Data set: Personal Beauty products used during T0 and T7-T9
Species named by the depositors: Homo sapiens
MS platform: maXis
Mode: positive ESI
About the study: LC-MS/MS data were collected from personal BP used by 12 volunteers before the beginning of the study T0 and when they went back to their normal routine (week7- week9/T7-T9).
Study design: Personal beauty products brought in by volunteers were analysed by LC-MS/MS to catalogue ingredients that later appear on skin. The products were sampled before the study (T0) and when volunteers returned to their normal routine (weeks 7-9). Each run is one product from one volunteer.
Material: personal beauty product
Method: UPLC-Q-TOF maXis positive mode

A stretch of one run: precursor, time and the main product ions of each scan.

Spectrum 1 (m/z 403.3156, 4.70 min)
质荷比  相对强度
109.1030  1020
126.0370  2302
226.2309  1546
239.0098  954
240.2323  9999
241.0117  592
241.2328  1382
249.1498  822
268.8804  2007
269.1315  1349
284.0880  1086
300.2578  1118
331.1306  2171
331.2247  526
335.9922  855
374.7581  954
379.0421  855
403.3162  395

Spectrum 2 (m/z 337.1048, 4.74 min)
质荷比  相对强度
151.0173  3230
151.0979  3615
177.0169  4614
209.0856  4152
215.0346  2922
228.8790  2384
241.0674  1615
241.1878  2153
242.9136  2846
257.0597  3615
257.2415  3462
259.7986  2076
261.0594  4231
271.1018  4538
276.1892  4614
277.1879  5385
277.2143  2461
285.2050  3000
290.0194  2846
300.8646  4692
314.1423  3462
319.2899  3769
332.2170  3076
335.2313  2230
335.2677  4231
337.1073  9999

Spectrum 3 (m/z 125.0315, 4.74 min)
质荷比  相对强度
84.0403  9999
114.0247  9602

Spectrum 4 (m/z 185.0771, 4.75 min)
质荷比  相对强度
107.0528  6757
114.9734  5278
127.0949  6479
131.0746  5556
144.0060  5371
145.1031  6943
150.9025  4536
162.0059  4814
163.1186  4536
167.0162  3796
173.0717  5649
185.0752  9999

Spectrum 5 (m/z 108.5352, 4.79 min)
质荷比  相对强度
87.0020  4406
90.9510  3728
96.0115  9999
99.0308  1526

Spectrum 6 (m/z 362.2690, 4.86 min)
质荷比  相对强度
126.0519  7465
127.9254  1198
129.0928  3088
136.0692  2673
140.0235  2396
163.0758  2534
164.0771  1612
182.1235  2304
183.1767  2719
200.1341  3872
204.9636  2120
218.1121  2580
225.1557  3042
240.2309  9999
241.2277  1705
242.2415  1981
250.0857  2995
260.0804  2673
262.2157  5805
280.2143  1797
296.1930  1843
307.2757  4792
307.3610  1521
308.2015  2074
314.2039  2949
316.1925  2120
317.2043  1752
331.1024  2304
336.1087  1474
341.2379  1981
344.2964  2995
345.2451  1521
345.9805  1474
360.2426  2396
360.3143  1889
362.2733  6957

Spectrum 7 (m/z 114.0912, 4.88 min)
质荷比  相对强度
96.0807  2142
114.0905  9999

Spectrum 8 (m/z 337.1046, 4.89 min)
质荷比  相对强度
157.0919  5981
158.9286  4589
224.1279  4672
252.9202  3115
259.0941  3115
273.2336  4099
278.1154  2049
296.1385  4589
313.1017  3195
318.3031  2951
319.2787  3606
331.1127  3195
332.1191  4589
332.1517  3606
337.1041  9999

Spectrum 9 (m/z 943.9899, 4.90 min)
质荷比  相对强度
157.0820  1803
168.0430  1267
283.0873  1042
300.8786  1380
307.2649  1014
337.8902  1549
353.2195  1267
365.2797  2394
413.2608  1267
460.2150  1493
469.1728  1127
507.0908  1549
516.3140  2281
531.3192  1211
535.2811  929
548.9820  1295
559.0563  1267
581.9803  1324
595.2679  958
603.8546  1042
625.3765  1493
627.0430  1014
659.9456  958
663.0441  929
679.0338  958
685.2175  1070
707.0102  1577
726.6553  1042
728.8488  1014
730.9058  901
765.2457  958
772.3839  1465
789.9749  901
805.7821  901
822.2987  1380
943.9955  9999

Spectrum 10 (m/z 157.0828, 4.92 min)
质荷比  相对强度
111.0826  1783
129.0613  1688
139.0797  2229
139.9790  1560
157.0817  9999

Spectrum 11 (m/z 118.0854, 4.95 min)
质荷比  相对强度
80.9420  1164
118.0870  9999

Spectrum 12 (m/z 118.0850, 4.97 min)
质荷比  相对强度
100.7554  1313
107.5162  1935
118.0853  9999

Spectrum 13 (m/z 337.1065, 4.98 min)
质荷比  相对强度
80.9510  1794
123.1171  2435
163.1111  1837
241.1817  1410
247.9622  2093
257.2448  1837
276.1530  2008
278.0956  1623
285.1380  2051
290.1245  2136
291.1209  1581
297.3578  641
314.1636  2734
316.1788  1709
317.2189  555
326.0786  2478
335.2168  2522
337.1027  9999

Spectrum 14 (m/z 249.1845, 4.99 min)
质荷比  相对强度
101.0010  2353
107.0487  3154
107.1310  2138
111.1181  3315
114.9712  3476
139.8614  2459
147.1216  2566
161.0962  2566
162.0995  2192
165.1331  3530
173.1370  1925
175.1103  2942
177.1227  2942
180.0770  2888
185.1327  2353
189.1620  3100
191.1402  2512
192.1468  1337
203.1066  2353
203.1803  2246
207.1783  2834
209.0223  2673
209.1516  2085
212.0105  1925
215.1920  1817
230.9257  3742
231.1753  4758
232.0720  2353
249.1882  9999

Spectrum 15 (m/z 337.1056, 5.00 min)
质荷比  相对强度
76.8770  1809
90.0714  1775
113.0967  2934
158.9586  887
177.1306  2149
200.1286  410
217.0097  1741
237.0684  1570
242.9136  1296
255.0206  1980
255.2493  853
271.1607  1809
273.1087  1604
273.1415  478
275.1494  1741
284.7418  1399
291.1274  1365
294.2087  1604
295.1711  1741
297.2993  853
299.0122  478
313.2197  1330
318.2180  1229
319.3112  887
321.3321  1330
337.1051  9999

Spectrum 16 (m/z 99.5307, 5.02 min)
质荷比  相对强度
88.0219  9999
97.0278  8309

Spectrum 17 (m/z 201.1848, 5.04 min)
质荷比  相对强度
89.0573  9382
94.0694  9843
125.9611  6000
128.9506  6458
129.0499  3229
141.9355  7381
143.9535  9999
161.0129  7075
177.9756  8154
182.1611  5844
183.1714  5691

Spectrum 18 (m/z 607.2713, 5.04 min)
质荷比  相对强度
89.0573  7406
90.0620  4819
117.0912  2651
131.0700  3674
133.0833  6503
146.0937  3855
175.0965  2951
179.0700  3796
189.0728  2229
211.0361  2529
226.2190  2529
243.1490  2289
253.1478  4338
258.1412  2409
283.1539  2169
288.9234  2289
289.1600  1867
290.0700  3493
313.1985  3252
350.9571  3132
365.1418  4338
365.2747  2350
413.0704  2169
425.1780  3796
427.1233  2229
447.1981  2409
459.1958  2169
487.3175  2651
488.3307  2651
489.3241  2529
507.3410  2590
531.4882  2771
569.3069  2229
585.9623  2108
601.2676  2229
607.2717  9999

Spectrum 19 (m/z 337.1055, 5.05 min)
质荷比  相对强度
86.0956  8887
134.8869  8887
140.0739  9999
152.0205  6348
162.9992  6982
182.8594  7303
195.0983  4761
196.1243  9521
222.0049  6348
239.2342  4443
266.1038  7938
271.1541  2222
275.1526  9364
276.9792  6982
314.1457  8729
316.1750  9685
319.3217  8252
335.2129  6190

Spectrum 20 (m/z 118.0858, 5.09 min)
质荷比  相对强度
82.0115  1743
99.9886  2064
111.0155  1067
118.0846  9999

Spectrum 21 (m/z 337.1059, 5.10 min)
质荷比  相对强度
151.1028  4379
214.1784  2231
253.0878  2727
279.0245  5205
282.8765  3718
291.1920  2479
309.1309  5537
319.1266  2810
335.2531  4296
337.1038  9999

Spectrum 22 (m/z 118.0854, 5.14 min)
质荷比  相对强度
113.9673  1824
118.0859  9999

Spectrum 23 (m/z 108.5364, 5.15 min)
质荷比  相对强度
88.5066  3466
89.5069  4658
97.5152  3635
98.0122  3806
98.5104  9999
99.5299  3352

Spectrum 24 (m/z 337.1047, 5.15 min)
质荷比  相对强度
82.0259  1376
83.0083  1913
136.9147  1778
158.9737  1141
165.0718  1577
165.1638  1141
216.1203  839
259.1597  1846
274.0129  1913
291.1309  1980
303.0408  1477
320.2924  1644
321.1041  1677
321.1290  1410
335.2312  1308
335.2967  537
335.3258  470
337.1081  9999

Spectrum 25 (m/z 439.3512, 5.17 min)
质荷比  相对强度
117.0933  2500
157.0818  2917
168.1613  2333
171.0350  2208
181.1696  2291
209.0652  1875
210.1446  2250
262.0944  2666
300.7540  1875
320.2850  1333
334.2780  2250
335.2710  500
336.2883  9999
336.3393  1708
336.9658  1166
337.1081  958
337.2986  2125
338.2980  4126
339.3017  2959
341.2746  583
357.2601  2084
361.2885  1666
375.1661  2500
412.0366  417
423.1267  2500
437.3689  2084
439.3519  4541

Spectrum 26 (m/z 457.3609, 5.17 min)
质荷比  相对强度
89.0592  2856
97.1053  2440
102.0646  4226
107.0713  2500
117.0890  2619
123.1147  2440
131.0881  1428
133.0873  3750
177.1120  2500
195.1295  3095
207.0265  3630
211.2064  9999
222.1292  3393
227.1827  2500
238.1764  5893
239.1836  3034
247.2299  2322
257.0659  3095
273.2399  3154
300.0580  2619
303.2864  2500
317.2694  2558
318.2674  3215
320.2993  2619
321.2927  2084
335.2673  3452
336.2897  6606
337.0570  1666
343.2938  3750
354.2195  3034
354.2951  2322
357.2529  2440
361.2919  2917
371.2335  4582
379.3286  2917
381.2358  2322

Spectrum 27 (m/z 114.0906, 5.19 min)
质荷比  相对强度
85.3097  1424
114.0910  9999

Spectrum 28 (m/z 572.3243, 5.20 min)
质荷比  相对强度
80.0554  572
87.0426  481
89.0569  590
102.0669  517
120.9580  2214
121.9527  481
122.9557  499
124.0805  735
133.0885  608
136.9192  680
138.9648  454
142.9414  445
146.0968  798
154.9289  454
159.0913  417
164.1075  608
177.1154  599
190.1292  680
192.9521  508
199.1257  590
208.9616  427
240.2313  662
263.1509  454
286.1941  472
288.9906  662
289.1439  9999
290.1466  1479
291.1376  517
301.2021  445
306.1664  499
307.1644  753
309.1478  871
445.4672  472
527.3276  671
553.4380  427
570.2505  427

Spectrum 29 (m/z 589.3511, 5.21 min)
质荷比  相对强度
80.0589  1412
115.0713  743
120.9560  3103
133.0803  929
133.8566  1263
138.9715  1263
169.1948  1487
172.2146  1227
174.0745  1450
190.9545  1933
213.1435  799
219.1142  873
221.1494  1078
269.1769  1022
270.9149  1152
284.1862  1003
287.1888  873
288.9636  799
289.0008  1022
289.1447  9999
290.1457  836
306.1746  1896
307.1408  855
307.1866  1357
309.1723  706
323.1191  836
325.2578  1097
329.1400  967
341.1385  1877
359.1515  1078
400.2538  762
401.2288  818
421.2025  1003
492.2964  781
503.3051  1003
511.3874  929

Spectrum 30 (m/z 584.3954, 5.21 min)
质荷比  相对强度
89.0554  1329
111.0824  1993
113.0564  1238
124.0805  1481
124.1491  665
131.0744  1903
133.0803  2024
135.0437  1510
137.0704  1148
144.1370  876
146.0888  1813
166.0872  3020
179.0724  1903
256.2631  1117
284.1893  9999
284.2519  1692
284.3022  332
285.1914  1692
286.1790  1964
301.2135  3776
315.7788  997
341.1385  2296
364.3175  1057
454.3432  604
483.3481  876
509.2811  1571
509.3170  483

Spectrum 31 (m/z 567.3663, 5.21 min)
质荷比  相对强度
89.0591  2024
124.0738  3076
131.0721  2551
146.0960  2510
152.0718  2106
155.0972  2267
177.1066  2873
198.1449  648
229.8120  3156
284.1886  9999
285.1871  2389
285.2113  3156
286.1891  1943
301.2263  2915
302.2311  1174
306.0204  972
341.1275  1295
350.2830  1174
471.3087  2267
486.3816  1457
565.3146  1863

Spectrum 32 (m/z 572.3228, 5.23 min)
质荷比  相对强度
80.0562  514
89.0591  317
102.0685  359
120.9557  2077
133.0895  500
138.9622  268
164.1075  458
177.1102  465
226.0333  514
231.1308  359
241.9846  380
256.3140  310
271.9596  310
284.1888  317
286.1823  296
289.1435  9999
290.1471  1091
291.0693  423
291.1385  606
292.0890  415
302.0238  268
305.0960  303
306.1689  394
307.1563  1176
308.1581  317
309.1059  387
327.1989  423
330.1731  465
341.1264  521
358.8965  380
416.2964  331
437.2563  268
483.9120  570
490.3266  289
497.3509  303
570.4167  310

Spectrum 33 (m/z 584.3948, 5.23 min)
质荷比  相对强度
89.0629  402
102.0665  934
146.0960  1675
199.1227  805
212.1376  789
212.1680  596
284.1897  9999
285.1918  2431
286.2059  547
296.6924  225
301.2102  789
304.1280  805
318.0225  660
318.2281  853
341.1238  709

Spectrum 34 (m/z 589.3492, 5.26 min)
质荷比  相对强度
80.0571  1438
89.0625  1053
102.0645  702
120.9551  2191
122.9492  669
127.1485  702
154.9313  920
172.9406  836
199.1311  1305
208.9731  886
219.1200  752
232.1352  1003
237.9196  719
270.9082  736
284.1931  903
288.9196  736
288.9905  936
289.1419  9999
289.2170  1171
290.1470  5185
306.1706  669
307.1469  1037
307.1795  886
320.9859  886
323.1265  769
324.1315  853
330.1722  1020
341.1304  1421
342.1342  685
359.1409  1137
393.2253  1003
410.3712  886
423.0812  1271
457.1016  1053
470.2387  886
509.3142  1153

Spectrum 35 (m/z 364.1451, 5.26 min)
质荷比  相对强度
103.0510  3298
115.1139  3676
117.0050  1730
154.9286  3620
172.9380  2270
196.9378  1730
203.1431  1946
213.9627  2595
244.1603  1081
250.0886  2486
261.1616  919
320.1281  2054
323.1122  1892
328.1236  1999
341.1297  9999
341.4175  1135
342.1452  2324
343.3855  757
347.3200  2378
359.1396  2108
360.1530  4377
364.1435  4541

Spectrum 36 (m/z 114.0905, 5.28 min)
质荷比  相对强度
113.0733  790
114.0563  1004
114.0910  9999
114.1327  534

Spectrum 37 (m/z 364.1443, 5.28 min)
质荷比  相对强度
101.0607  3857
136.9177  3786
154.9315  8070
172.9439  3571
177.0827  3427
177.1753  1214
190.9520  4714
198.9348  3357
223.1434  2428
250.0791  2571
261.1713  3642
291.7786  928
307.2840  4072
323.1229  1214
330.9276  1214
333.0974  2428
335.1650  2285
341.1304  9999
341.3146  2357
342.1249  6069
342.1500  4213
343.1602  2357
347.3941  4143
359.1383  3427
359.2204  857
360.1479  7001
360.3327  1142
362.0556  2214

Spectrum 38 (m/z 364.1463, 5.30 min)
质荷比  相对强度
115.0734  2912
116.9642  3735
137.0099  3796
137.0471  1961
154.9279  5000
155.1665  886
169.1965  2215
172.9422  5883
187.1313  3859
190.9524  3418
195.9626  2722
208.9645  3481
292.2610  3545
305.1099  2849
323.1201  3418
341.1313  8227
341.1752  6772
343.1278  3227
343.1573  2531
346.1467  4240
347.1349  2152
359.1392  9999
360.1291  2405
362.3281  3291
364.1509  1898

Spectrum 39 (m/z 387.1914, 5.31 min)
质荷比  相对强度
104.0727  1482
135.0807  1507
136.9247  1633
154.9286  1332
160.0956  9999
161.1032  2915
162.1069  1457
175.0152  5200
175.0516  1105
181.0223  1507
190.7739  1407
198.0526  1156
201.9803  1633
216.1463  1130
227.0387  1282
229.0170  1306
229.0591  1181
231.0782  1432
241.1812  1231
253.0621  1306
282.2444  1382
291.1575  1055
307.1726  1759
308.1001  1156
314.2651  1382
323.1445  1482
331.1295  7363
332.1258  1055
341.1283  2035
342.1269  1030
346.1504  1985
359.1399  2160
363.1232  1181
366.1791  1256
369.2479  1306
387.1927  3166

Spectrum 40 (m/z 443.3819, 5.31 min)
质荷比  相对强度
131.9704  1990
175.0121  2827
177.1304  2042
211.9246  2512
239.0003  1675
242.1268  3298
247.1953  2042
260.1411  2146
266.2786  2198
275.0699  3403
294.2799  1727
295.1638  2095
323.3154  3769
331.1317  3037
335.2125  2095
338.3065  9999
338.9426  1152
339.3103  1466
340.3277  6284
341.3331  3247
341.6784  628
341.7372  1990
343.3230  2356
355.1065  3037
355.3463  3664
376.1175  1047
380.1223  2095
387.1880  4292
398.1248  1571
441.3689  2408
443.3811  3925
